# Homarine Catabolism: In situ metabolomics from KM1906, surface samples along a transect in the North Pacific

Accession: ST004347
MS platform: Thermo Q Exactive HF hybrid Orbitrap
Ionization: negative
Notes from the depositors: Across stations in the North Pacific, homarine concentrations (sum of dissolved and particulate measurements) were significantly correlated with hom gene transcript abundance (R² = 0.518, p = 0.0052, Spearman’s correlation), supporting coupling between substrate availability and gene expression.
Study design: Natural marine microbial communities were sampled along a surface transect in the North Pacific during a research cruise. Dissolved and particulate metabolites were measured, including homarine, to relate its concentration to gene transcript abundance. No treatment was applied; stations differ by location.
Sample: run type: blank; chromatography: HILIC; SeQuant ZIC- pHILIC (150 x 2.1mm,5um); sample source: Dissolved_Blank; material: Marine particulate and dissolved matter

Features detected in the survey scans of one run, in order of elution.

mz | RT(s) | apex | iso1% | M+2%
109.040 | 299 | 2.7e5 | - | -
92.049 | 300 | 3.1e5 | - | -
61.037 | 300 | 9.2e4 | - | -
61.998 | 301 | 2.2e5 | - | -
93.020 | 301 | 1.9e5 | - | -
212.132 | 301 | 1.9e5 | - | -
126.904 | 301 | 1.1e5 | - | -
77.968 | 302 | 1.3e5 | - | -
135.035 | 302 | 1.0e5 | - | -
107.035 | 302 | 3.0e5 | - | -
212.240 | 302 | 2.9e5 | - | -
417.905 | 302 | 1.4e5 | - | -
209.949 | 303 | 2.3e5 | - | -
227.067 | 305 | 2.3e5 | - | -
112.998 | 306 | 1.4e5 | - | -
212.017 | 310 | 1.9e5 | - | -
256.236 | 310 | 1.8e5 | - | -
339.927 | 313 | 2.6e5 | - | -
249.893 | 314 | 2.7e5 | - | -
235.122 | 314 | 1.8e5 | - | -
148.112 | 314 | 1.4e5 | - | -
61.962 | 315 | 2.9e5 | - | -
88.003 | 316 | 2.2e5 | - | -
228.070 | 316 | 2.0e5 | - | -
107.035 | 317 | 3.1e5 | - | -
62.023 | 318 | 2.4e5 | - | -
231.943 | 320 | 2.7e5 | - | -
123.917 | 320 | 1.6e5 | - | -
123.895 | 320 | 1.4e5 | - | -
123.963 | 321 | 1.7e5 | - | -
273.077 | 326 | 2.9e5 | - | -
129.091 | 326 | 2.1e5 | - | -
339.928 | 327 | 1.7e5 | - | -
256.236 | 330 | 2.1e5 | - | -
211.912 | 331 | 2.7e5 | - | -
417.905 | 331 | 1.1e5 | - | -
212.239 | 332 | 2.4e5 | - | -
190.001 | 332 | 3.0e5 | - | -
135.097 | 332 | 1.3e5 | - | -
236.953 | 332 | 7.5e4 | - | -
313.931 | 333 | 2.4e5 | - | -
178.081 | 333 | 2.2e5 | - | -
221.154 | 335 | 8.0e4 | - | -
123.916 | 335 | 4.4e4 | - | -
146.097 | 337 | 8.3e4 | - | -
201.069 | 337 | 6.1e4 | - | -
63.961 | 337 | 6.1e4 | - | -
129.060 | 338 | 5.7e4 | - | -
181.096 | 338 | 4.9e4 | - | -
123.894 | 338 | 4.5e4 | - | -
215.083 | 339 | 6.0e4 | - | -
355.188 | 339 | 5.9e4 | - | -
212.017 | 340 | 1.5e5 | - | -
149.076 | 340 | 8.7e4 | - | -
61.970 | 340 | 5.4e4 | - | -
61.027 | 340 | 5.0e4 | - | -
123.961 | 340 | 4.7e4 | - | -
137.035 | 340 | 4.0e4 | - | -
101.980 | 341 | 6.4e4 | - | -
143.071 | 342 | 6.4e4 | - | -
93.017 | 342 | 5.3e4 | - | -
65.013 | 342 | 2.7e5 | - | -
92.024 | 342 | 2.5e5 | - | -
132.056 | 342 | 2.5e5 | - | -
82.029 | 342 | 2.1e5 | - | -
68.013 | 342 | 2.0e5 | - | -
136.051 | 342 | 1.9e5 | - | -
123.055 | 342 | 1.9e5 | - | -
111.055 | 342 | 1.8e5 | - | -
86.024 | 342 | 1.7e5 | - | -
105.045 | 342 | 1.3e5 | - | -
65.997 | 342 | 1.2e5 | - | -
148.051 | 342 | 1.2e5 | - | -
81.045 | 342 | 1.1e5 | - | -
99.019 | 342 | 1.0e5 | - | -
138.066 | 342 | 9.2e4 | - | -
187.007 | 342 | 8.7e4 | - | -
150.066 | 342 | 8.2e4 | - | -
159.066 | 342 | 4.5e4 | - | -
120.056 | 343 | 1.3e5 | - | -
114.019 | 343 | 8.3e4 | - | -
219.044 | 344 | 5.8e4 | - | -
127.039 | 344 | 5.5e4 | - | -
100.039 | 345 | 8.0e4 | - | -
257.936 | 345 | 6.4e4 | - | -
170.027 | 345 | 4.8e4 | - | -
61.036 | 347 | 7.4e4 | - | -
117.055 | 347 | 6.9e4 | - | -
211.787 | 347 | 4.3e4 | - | -
188.093 | 348 | 5.8e4 | - | -
99.044 | 349 | 5.2e4 | - | -
109.941 | 350 | 8.1e4 | - | -
113.060 | 352 | 4.1e4 | - | -
88.039 | 353 | 8.1e4 | - | -
206.163 | 353 | 7.2e4 | - | -
212.235 | 354 | 2.6e5 | - | -
258.921 | 354 | 9.7e4 | - | -
144.975 | 354 | 4.8e4 | - | -
172.007 | 354 | 4.3e4 | - | -
156.954 | 354 | 3.8e4 | - | -
132.056 | 357 | 3.1e5 | - | -
92.024 | 357 | 2.8e5 | - | -
120.056 | 357 | 2.1e5 | - | -
82.029 | 357 | 1.9e5 | - | -
136.051 | 357 | 1.7e5 | - | -
134.035 | 357 | 1.6e5 | - | -
68.013 | 357 | 1.6e5 | - | -
105.045 | 357 | 1.5e5 | - | -
121.051 | 357 | 1.5e5 | - | -
65.997 | 357 | 1.1e5 | - | -
118.040 | 357 | 9.9e4 | - | -
172.121 | 357 | 8.4e4 | - | -
99.019 | 357 | 7.9e4 | - | -
125.035 | 357 | 6.2e4 | - | -
200.002 | 358 | 2.3e5 | - | -
281.249 | 359 | 1.0e5 | - | -
115.003 | 359 | 6.0e4 | - | -
61.037 | 359 | 5.9e4 | - | -
137.035 | 359 | 5.5e4 | - | -
91.980 | 359 | 4.1e4 | - | -
146.024 | 360 | 4.4e4 | - | -
191.009 | 361 | 6.4e4 | - | -
63.961 | 361 | 5.9e4 | - | -
233.924 | 361 | 3.7e4 | - | -
188.093 | 363 | 5.2e4 | - | -
88.003 | 363 | 8.0e4 | - | -
163.061 | 363 | 5.1e4 | - | -
107.035 | 364 | 2.7e5 | - | -
130.040 | 364 | 1.1e5 | - | -
156.943 | 364 | 5.8e4 | - | -
71.013 | 366 | 8.1e4 | - | -
144.975 | 366 | 5.7e4 | - | -
91.980 | 367 | 6.8e4 | - | -
107.043 | 368 | 9.8e4 | - | -
148.051 | 368 | 8.7e4 | - | -
145.051 | 368 | 7.4e4 | - | -
97.040 | 368 | 5.1e4 | - | -
268.946 | 369 | 1.9e5 | - | -
214.018 | 369 | 1.4e5 | - | -
346.924 | 370 | 1.1e5 | - | -
112.998 | 370 | 4.7e4 | - | -
97.999 | 372 | 1.2e5 | - | -
183.983 | 372 | 7.9e4 | - | -
156.954 | 372 | 4.8e4 | - | -
124.051 | 372 | 4.1e4 | - | -
211.912 | 373 | 2.6e5 | - | -
79.956 | 373 | 8.0e4 | - | -
94.931 | 373 | 6.2e4 | - | -
61.970 | 373 | 5.9e4 | - | -
212.240 | 374 | 1.3e5 | - | -
473.283 | 374 | 1.2e5 | - | -
117.018 | 374 | 8.0e4 | - | -
172.991 | 375 | 1.1e5 | - | -
238.128 | 376 | 6.7e4 | - | -
166.957 | 376 | 6.6e4 | - | -
117.928 | 376 | 4.1e4 | - | -
107.035 | 378 | 2.6e5 | - | -
92.024 | 378 | 1.3e5 | - | -
292.192 | 378 | 6.2e4 | - | -
123.915 | 378 | 4.0e4 | - | -
91.029 | 379 | 2.6e5 | - | -
65.997 | 379 | 1.2e5 | - | -
163.062 | 379 | 1.1e5 | - | -
293.176 | 379 | 9.9e4 | - | -
113.060 | 379 | 6.6e4 | - | -
154.087 | 380 | 1.1e5 | - | -
143.071 | 380 | 4.9e4 | - | -
112.998 | 380 | 6.6e4 | - | -
195.939 | 382 | 6.4e4 | - | -
176.929 | 382 | 5.0e4 | - | -
183.983 | 383 | 1.2e5 | - | -
115.003 | 383 | 7.2e4 | - | -
146.024 | 383 | 4.8e4 | - | -
146.965 | 384 | 2.3e5 | - | -
221.154 | 384 | 1.1e5 | - | -
61.036 | 385 | 6.6e4 | - | -
82.040 | 386 | 2.9e5 | - | -
65.013 | 386 | 2.3e5 | - | -
150.066 | 386 | 1.6e5 | - | -
121.051 | 386 | 1.6e5 | - | -
134.035 | 386 | 1.6e5 | - | -
157.051 | 386 | 1.1e5 | - | -
110.035 | 386 | 7.6e4 | - | -
215.082 | 386 | 6.8e4 | - | -
97.040 | 386 | 6.2e4 | - | -
164.035 | 387 | 1.6e5 | - | -
223.018 | 387 | 1.1e5 | - | -
88.039 | 387 | 5.6e4 | - | -
117.055 | 387 | 3.8e4 | - | -
100.039 | 390 | 7.6e4 | - | -
358.881 | 390 | 4.6e4 | - | -
92.024 | 391 | 1.7e5 | - | -
93.019 | 391 | 1.7e5 | - | -
163.062 | 391 | 1.4e5 | - | -
118.040 | 391 | 9.2e4 | - | -
212.236 | 392 | 2.7e5 | - | -
157.086 | 392 | 4.8e4 | - | -
61.998 | 393 | 2.1e5 | - | -
212.015 | 393 | 1.3e5 | - | -
101.023 | 393 | 1.1e5 | - | -
99.044 | 393 | 6.9e4 | - | -
219.992 | 393 | 5.9e4 | - | -
137.940 | 394 | 1.7e5 | - | -
170.027 | 394 | 5.9e4 | - | -
292.192 | 394 | 4.8e4 | - | -
169.098 | 395 | 8.2e4 | - | -
93.019 | 395 | 8.1e4 | - | -
143.070 | 395 | 7.0e4 | - | -
152.035 | 396 | 5.6e4 | - | -
96.008 | 397 | 7.6e4 | - | -
139.050 | 397 | 7.2e4 | - | -
300.904 | 397 | 7.0e4 | - | -
91.029 | 397 | 3.0e5 | - | -
86.024 | 397 | 1.7e5 | - | -
61.036 | 397 | 9.6e4 | - | -
95.024 | 397 | 8.9e4 | - | -
114.019 | 397 | 8.2e4 | - | -
111.019 | 397 | 7.9e4 | - | -
175.062 | 397 | 6.9e4 | - | -
171.067 | 397 | 6.8e4 | - | -
311.902 | 398 | 8.9e4 | - | -
157.051 | 398 | 8.6e4 | - | -
112.998 | 398 | 8.5e4 | - | -
215.083 | 398 | 6.6e4 | - | -
216.921 | 399 | 7.1e4 | - | -
82.960 | 399 | 6.1e4 | - | -
63.991 | 400 | 6.2e4 | - | -
145.051 | 401 | 2.4e5 | - | -
136.051 | 401 | 1.7e5 | - | -
111.055 | 401 | 1.5e5 | - | -
150.066 | 401 | 1.3e5 | - | -
163.062 | 401 | 1.2e5 | - | -
122.071 | 401 | 9.5e4 | - | -
63.961 | 401 | 7.5e4 | - | -
227.202 | 401 | 7.2e4 | - | -
146.097 | 403 | 6.0e4 | - | -
212.018 | 404 | 1.5e5 | - | -
98.024 | 404 | 1.1e5 | - | -
249.970 | 404 | 7.4e4 | - | -
144.975 | 404 | 7.3e4 | - | -
283.629 | 405 | 7.2e4 | - | -
238.128 | 405 | 6.5e4 | - | -
188.092 | 405 | 6.5e4 | - | -
374.969 | 405 | 5.7e4 | - | -
151.039 | 406 | 1.5e5 | - | -
201.001 | 406 | 7.5e4 | - | -
115.003 | 406 | 6.6e4 | - | -
221.984 | 407 | 2.1e5 | - | -
117.018 | 407 | 8.7e4 | - | -
451.945 | 408 | 1.8e5 | - | -
261.977 | 408 | 1.3e5 | - | -
422.995 | 408 | 7.6e4 | - | -
212.134 | 409 | 1.3e5 | - | -
239.140 | 409 | 1.1e5 | - | -
107.049 | 409 | 6.4e4 | - | -
375.964 | 409 | 6.2e4 | - | -
85.028 | 410 | 2.5e5 | - | -
123.055 | 411 | 1.8e5 | - | -
82.029 | 411 | 1.6e5 | - | -
105.045 | 411 | 1.6e5 | - | -
107.024 | 411 | 1.3e5 | - | -
133.051 | 411 | 1.2e5 | - | -
138.066 | 411 | 1.1e5 | - | -
206.163 | 411 | 7.2e4 | - | -
97.040 | 411 | 5.6e4 | - | -
129.018 | 411 | 4.7e4 | - | -
202.006 | 411 | 1.0e5 | - | -
124.051 | 411 | 9.4e4 | - | -
215.082 | 411 | 8.1e4 | - | -
234.921 | 411 | 5.6e4 | - | -
145.051 | 412 | 2.3e5 | - | -
110.035 | 412 | 1.1e5 | - | -
147.067 | 412 | 1.0e5 | - | -
169.098 | 412 | 9.5e4 | - | -
165.040 | 412 | 6.1e4 | - | -
61.001 | 413 | 3.1e5 | - | -
176.929 | 413 | 6.6e4 | - | -
99.019 | 414 | 7.5e4 | - | -
212.132 | 415 | 1.5e5 | - | -
284.980 | 415 | 9.7e4 | - | -
143.071 | 415 | 7.0e4 | - | -
227.202 | 415 | 5.6e4 | - | -
61.115 | 416 | 2.0e5 | - | -
146.965 | 417 | 1.2e5 | - | -
215.082 | 417 | 6.7e4 | - | -
228.050 | 419 | 5.0e4 | - | -
82.040 | 421 | 3.0e5 | - | -
169.086 | 421 | 6.5e4 | - | -
96.008 | 421 | 6.5e4 | - | -
212.015 | 422 | 1.0e5 | - | -
211.912 | 423 | 2.8e5 | - | -
123.918 | 423 | 3.6e4 | - | -
166.957 | 424 | 7.1e4 | - | -
228.932 | 425 | 8.5e4 | - | -
336.327 | 425 | 6.7e4 | - | -
122.967 | 426 | 9.6e4 | - | -
221.154 | 426 | 8.0e4 | - | -
300.904 | 426 | 7.7e4 | - | -
109.941 | 426 | 6.7e4 | - | -
65.013 | 427 | 2.5e5 | - | -
111.055 | 427 | 1.6e5 | - | -
227.053 | 427 | 9.1e4 | - | -
87.008 | 427 | 4.6e4 | - | -
82.029 | 428 | 2.4e5 | - | -
84.008 | 428 | 2.2e5 | - | -
156.954 | 428 | 9.3e4 | - | -
122.071 | 428 | 7.9e4 | - | -
131.035 | 429 | 3.0e5 | - | -
120.056 | 429 | 2.9e5 | - | -
105.045 | 429 | 2.8e5 | - | -
163.062 | 429 | 2.6e5 | - | -
136.051 | 429 | 2.6e5 | - | -
134.035 | 429 | 2.5e5 | - | -
157.051 | 429 | 2.5e5 | - | -
171.067 | 429 | 2.4e5 | - | -
148.051 | 429 | 2.3e5 | - | -
133.051 | 429 | 2.3e5 | - | -
68.013 | 429 | 2.2e5 | - | -
150.066 | 429 | 2.1e5 | - | -
186.078 | 429 | 2.1e5 | - | -
118.040 | 429 | 2.1e5 | - | -
130.040 | 429 | 2.0e5 | - | -
121.051 | 429 | 1.9e5 | - | -
65.997 | 429 | 1.8e5 | - | -
159.067 | 429 | 1.7e5 | - | -
197.999 | 429 | 1.3e5 | - | -
122.035 | 429 | 1.3e5 | - | -
189.077 | 429 | 1.1e5 | - | -
162.067 | 429 | 1.0e5 | - | -
215.082 | 429 | 6.5e4 | - | -
96.056 | 429 | 6.4e4 | - | -
137.035 | 429 | 5.9e4 | - | -
164.082 | 429 | 5.8e4 | - | -
72.992 | 429 | 4.9e4 | - | -
173.046 | 429 | 4.8e4 | - | -
146.965 | 430 | 2.1e5 | - | -
63.991 | 430 | 9.3e4 | - | -
100.039 | 430 | 6.9e4 | - | -
281.249 | 430 | 6.1e4 | - | -
117.928 | 430 | 5.8e4 | - | -
206.046 | 431 | 7.6e4 | - | -
195.906 | 431 | 5.6e4 | - | -
88.003 | 432 | 7.3e4 | - | -
370.869 | 433 | 6.1e4 | - | -
123.964 | 433 | 5.6e4 | - | -
88.039 | 433 | 4.9e4 | - | -
312.899 | 434 | 7.0e4 | - | -
117.018 | 434 | 6.6e4 | - | -
354.866 | 434 | 4.5e4 | - | -
169.086 | 434 | 5.8e4 | - | -
91.980 | 435 | 5.1e4 | - | -
145.051 | 436 | 2.5e5 | - | -
65.013 | 436 | 1.7e5 | - | -
81.045 | 436 | 1.2e5 | - | -
147.067 | 436 | 1.0e5 | - | -
95.024 | 436 | 9.4e4 | - | -
101.023 | 436 | 7.2e4 | - | -
63.961 | 436 | 6.6e4 | - | -
74.024 | 436 | 5.6e4 | - | -
214.018 | 437 | 1.3e5 | - | -
107.049 | 437 | 6.0e4 | - | -
94.931 | 437 | 5.2e4 | - | -
130.040 | 438 | 1.6e5 | - | -
212.018 | 438 | 1.5e5 | - | -
157.051 | 438 | 1.1e5 | - | -
118.040 | 438 | 1.0e5 | - | -
159.067 | 438 | 9.6e4 | - | -
178.996 | 438 | 7.1e4 | - | -
286.912 | 438 | 6.3e4 | - | -
157.086 | 438 | 5.6e4 | - | -
212.235 | 439 | 2.1e5 | - | -
161.045 | 439 | 5.8e4 | - | -
95.028 | 439 | 5.5e4 | - | -
227.052 | 440 | 7.2e4 | - | -
72.992 | 440 | 5.0e4 | - | -
61.001 | 441 | 2.4e5 | - | -
129.091 | 441 | 1.5e5 | - | -
195.939 | 441 | 7.3e4 | - | -
100.985 | 442 | 2.8e5 | - | -
176.929 | 442 | 7.7e4 | - | -
123.917 | 442 | 3.9e4 | - | -
61.037 | 443 | 6.4e4 | - | -
238.128 | 443 | 4.7e4 | - | -
123.895 | 443 | 3.8e4 | - | -
111.019 | 444 | 1.0e5 | - | -
61.036 | 444 | 8.6e4 | - | -
312.899 | 444 | 8.3e4 | - | -
114.935 | 444 | 4.0e4 | - | -
91.029 | 445 | 3.2e5 | - | -
145.051 | 445 | 2.2e5 | - | -
114.019 | 445 | 1.7e5 | - | -
100.039 | 445 | 6.8e4 | - | -
215.128 | 445 | 4.9e4 | - | -
61.001 | 447 | 2.8e5 | - | -
96.008 | 447 | 5.3e4 | - | -
227.202 | 448 | 6.5e4 | - | -
206.046 | 448 | 5.1e4 | - | -
88.003 | 448 | 4.1e4 | - | -
131.083 | 449 | 2.2e5 | - | -
194.973 | 449 | 1.0e5 | - | -
